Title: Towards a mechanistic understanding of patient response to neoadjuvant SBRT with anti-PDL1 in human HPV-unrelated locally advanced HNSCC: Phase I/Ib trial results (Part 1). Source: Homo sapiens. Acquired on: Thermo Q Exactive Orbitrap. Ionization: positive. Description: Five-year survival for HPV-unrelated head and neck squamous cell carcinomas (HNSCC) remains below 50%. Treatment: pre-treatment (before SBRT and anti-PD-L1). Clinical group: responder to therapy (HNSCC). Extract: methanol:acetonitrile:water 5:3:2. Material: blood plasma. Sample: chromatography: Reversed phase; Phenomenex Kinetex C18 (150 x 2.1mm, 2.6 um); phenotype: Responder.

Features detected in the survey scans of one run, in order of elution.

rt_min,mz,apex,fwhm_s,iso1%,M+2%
0.71,180.904,1.5e5,3,-,-
0.71,310.976,1.4e5,2,-,-
0.71,227.064,1.4e5,3,-,-
0.71,261.037,1.3e5,2,-,-
0.71,125.071,1.3e5,20,-,-
0.71,271.090,1.3e5,3,-,-
0.71,172.956,1.2e5,3,-,-
0.71,158.081,9.3e4,68,-,-
0.71,288.004,9.3e4,4,-,-
0.71,278.881,8.6e4,3,-,-
0.71,267.012,7.9e4,2,-,-
0.71,239.149,7.8e4,4,-,-
0.71,145.035,7.7e4,4,-,-
0.71,124.076,7.3e4,20,-,-
0.71,94.546,6.2e4,4,-,-
0.71,124.938,6.0e4,2,-,-
0.71,210.009,6.0e4,4,-,-
0.71,84.960,6.0e4,2,-,-
0.71,157.086,5.9e4,60,-,-
0.71,183.975,5.4e4,2,-,-
0.71,174.896,5.3e4,2,-,-
0.71,274.092,5.2e4,2,-,-
0.71,139.087,4.7e4,6,-,-
0.71,329.030,4.6e4,1,-,-
0.71,197.154,4.6e4,61,-,-
0.71,111.092,4.3e4,17,-,-
0.71,142.123,4.1e4,12,-,-
0.71,90.092,1.6e5,11,-,-
0.71,96.045,1.1e5,20,-,-
0.71,203.007,6.8e4,3,-,-
0.71,169.086,6.4e4,68,-,-
0.71,172.206,4.3e4,6,-,-
0.72,187.071,7.1e4,12,-,-
0.72,262.140,7.0e4,2,-,-
0.72,128.107,6.7e4,19,-,-
0.72,120.081,2.2e5,3,-,-
0.72,195.968,1.2e5,3,-,-
0.72,263.124,1.1e5,3,-,-
0.72,212.043,9.6e4,3,-,-
0.72,229.907,7.8e4,2,-,-
0.72,173.021,5.3e4,2,-,-
0.72,291.907,5.3e4,1,-,-
0.72,154.050,4.6e4,65,-,-
0.72,316.961,4.2e4,1,-,-
0.72,89.072,3.7e4,22,-,-
0.72,207.033,3.3e4,49,-,-
0.72,613.163,2.8e4,3,-,-
0.73,162.076,2.2e5,7,-,-
0.73,165.031,1.9e5,68,-,-
0.73,131.011,1.8e5,3,-,-
0.73,355.070,1.7e5,19,-,-
0.73,480.157,1.7e5,8,-,-
0.73,315.080,1.7e5,9,-,-
0.73,153.066,1.4e5,5,-,-
0.73,240.925,1.4e5,3,-,-
0.73,156.984,1.4e5,8,-,-
0.73,116.011,1.3e5,3,-,-
0.73,299.062,1.2e5,21,-,-
0.73,160.097,1.1e5,8,-,-
0.73,702.213,1.1e5,7,-,-
0.73,283.263,1.1e5,70,-,-
0.73,275.934,1.0e5,2,-,-
0.73,385.980,1.0e5,3,-,-
0.73,298.081,8.8e4,20,-,-
0.73,177.958,8.5e4,3,-,-
0.73,160.060,8.3e4,5,-,-
0.73,537.149,8.1e4,20,-,-
0.73,89.060,7.7e4,67,-,-
0.73,359.957,7.4e4,7,-,-
0.73,315.093,7.3e4,8,-,-
0.73,443.986,7.2e4,2,-,-
0.73,137.065,6.6e4,21,-,-
0.73,631.193,6.5e4,6,-,-
0.73,557.174,6.2e4,8,-,-
0.73,168.077,5.7e4,67,-,-
0.73,100.989,5.6e4,2,-,-
0.73,391.108,5.6e4,6,-,-
0.73,209.983,5.3e4,3,-,-
0.73,115.958,5.3e4,7,-,-
0.73,151.112,5.3e4,32,-,-
0.73,178.105,5.0e4,3,-,-
0.73,168.123,5.0e4,6,-,-
0.73,162.058,4.4e4,3,-,-
0.73,130.123,4.3e4,16,-,-
0.73,200.092,4.2e4,15,-,-
0.73,228.232,4.1e4,16,-,-
0.73,116.995,4.1e4,2,-,-
0.73,185.081,3.6e4,16,-,-
0.73,167.082,3.5e4,16,-,-
0.73,112.062,3.4e4,8,-,-
0.73,97.065,3.4e4,52,-,-
0.73,150.077,3.4e4,7,-,-
0.73,200.201,2.8e4,11,-,-
0.73,445.120,1.8e5,47,38,-
0.73,323.980,1.2e5,6,-,-
0.73,154.086,1.2e5,19,-,-
0.73,181.071,1.0e5,8,-,-
0.73,125.082,8.9e4,19,-,-
0.73,519.139,8.8e4,45,40,-
0.73,317.056,7.0e4,3,-,-
0.73,198.011,6.6e4,5,-,-
0.73,158.154,6.0e4,20,-,-
0.73,391.284,4.8e4,64,-,-
0.73,361.954,4.4e4,6,-,-
0.73,144.138,4.3e4,17,-,-
0.73,73.029,4.0e4,16,-,-
0.73,69.071,3.7e4,29,-,-
0.73,187.133,3.5e4,57,-,-
0.73,360.151,3.1e4,2,-,-
0.73,148.088,2.5e4,5,-,-
0.75,112.076,8.9e4,20,-,-
0.75,667.176,3.4e4,5,-,-
0.75,84.056,1.8e5,65,-,-
0.75,115.095,2.8e4,3,-,-
0.75,211.133,2.2e4,3,-,-
0.76,77.043,2.3e4,3,-,-
0.77,593.157,6.5e4,27,-,-
0.77,129.074,3.1e4,7,-,-
0.77,88.113,2.9e4,6,-,-
0.77,668.177,2.4e4,4,-,-
0.77,81.018,1.0e5,9,-,-
0.77,117.103,8.6e4,9,-,-
0.77,140.071,8.3e4,5,-,-
0.77,215.066,4.9e4,6,-,-
0.77,85.066,4.8e4,64,-,-
0.77,141.102,2.6e4,6,-,-
0.77,208.097,2.5e4,4,-,-
0.77,331.284,2.3e4,2,-,-
0.77,133.101,2.3e4,2,-,-
0.78,717.060,4.2e4,5,-,-
0.79,343.005,3.7e4,4,-,-
0.79,345.002,2.9e4,5,-,-
0.79,447.099,2.1e4,2,-,-
0.79,709.072,3.7e4,5,-,-
0.79,201.052,3.6e4,2,-,-
0.79,191.018,2.3e4,2,-,-
0.80,711.069,8.7e4,6,-,-
0.80,338.050,8.4e4,6,-,-
0.80,715.063,8.3e4,6,-,-
0.80,713.066,8.3e4,6,-,-
0.80,340.047,7.3e4,6,-,-
0.80,87.081,3.7e4,58,-,-
0.81,336.053,4.5e4,5,-,-
0.81,149.027,3.1e4,2,-,-
0.82,204.087,1.9e5,4,-,-
0.82,109.102,1.0e5,69,-,-
0.82,179.040,7.4e4,3,-,-
0.82,177.043,7.2e4,4,-,-
0.82,133.968,6.3e4,4,-,-
0.82,157.122,5.4e4,65,-,-
0.82,158.981,5.0e4,7,-,-
0.82,99.045,2.1e5,67,-,-
0.82,123.044,1.8e5,6,-,-
0.82,155.107,1.1e5,69,-,-
0.82,127.076,7.9e4,59,-,-
0.82,337.996,7.3e4,4,-,-
0.82,119.049,7.0e4,6,-,-
0.82,168.961,5.9e4,7,-,-
0.82,443.986,4.7e4,9,-,-
0.82,174.995,4.3e4,7,-,-
0.82,403.968,4.1e4,5,-,-
0.82,81.034,3.1e4,7,-,-
0.82,417.962,3.0e4,2,-,-
0.82,379.991,2.9e4,3,-,-
0.82,192.069,2.9e4,2,-,-
0.82,85.048,2.8e4,6,-,-
0.82,197.117,2.6e4,6,-,-
0.82,171.065,2.6e4,6,-,-
0.83,180.087,1.1e5,5,-,-
0.83,159.029,4.2e4,6,-,-
0.83,141.018,3.9e4,3,-,-
0.83,174.953,3.5e4,8,-,-
0.83,202.029,3.4e4,10,-,-
0.83,205.071,3.4e4,3,-,-
0.83,389.973,3.2e4,4,-,-
0.83,174.076,3.0e4,34,-,-
0.83,109.065,3.0e4,34,-,-
0.83,317.056,2.9e4,8,-,-
0.83,121.065,2.3e4,6,-,-
0.83,174.034,4.9e4,10,-,-
0.83,176.030,3.9e4,7,-,-
0.83,181.053,3.0e4,2,-,-
0.83,133.097,2.5e4,3,-,-
0.84,107.086,2.7e4,8,-,-
0.85,214.003,6.7e4,11,-,-
0.85,245.063,5.9e4,4,-,-
0.85,205.029,4.5e4,3,-,-
0.85,127.059,3.0e4,5,-,-
0.85,169.097,5.4e4,7,-,-
0.85,149.940,3.4e4,14,-,-
0.85,294.101,2.5e4,5,-,-
0.87,193.034,9.8e4,4,-,-
0.87,129.018,8.3e4,5,-,-
0.87,236.998,6.7e4,4,-,-
0.87,175.024,5.4e4,6,-,-
0.87,242.982,8.1e4,8,-,-
0.87,147.029,7.2e4,4,-,-
0.87,281.051,5.6e4,67,-,-
0.87,406.138,3.3e4,8,-,-
0.87,179.091,3.0e4,4,-,-
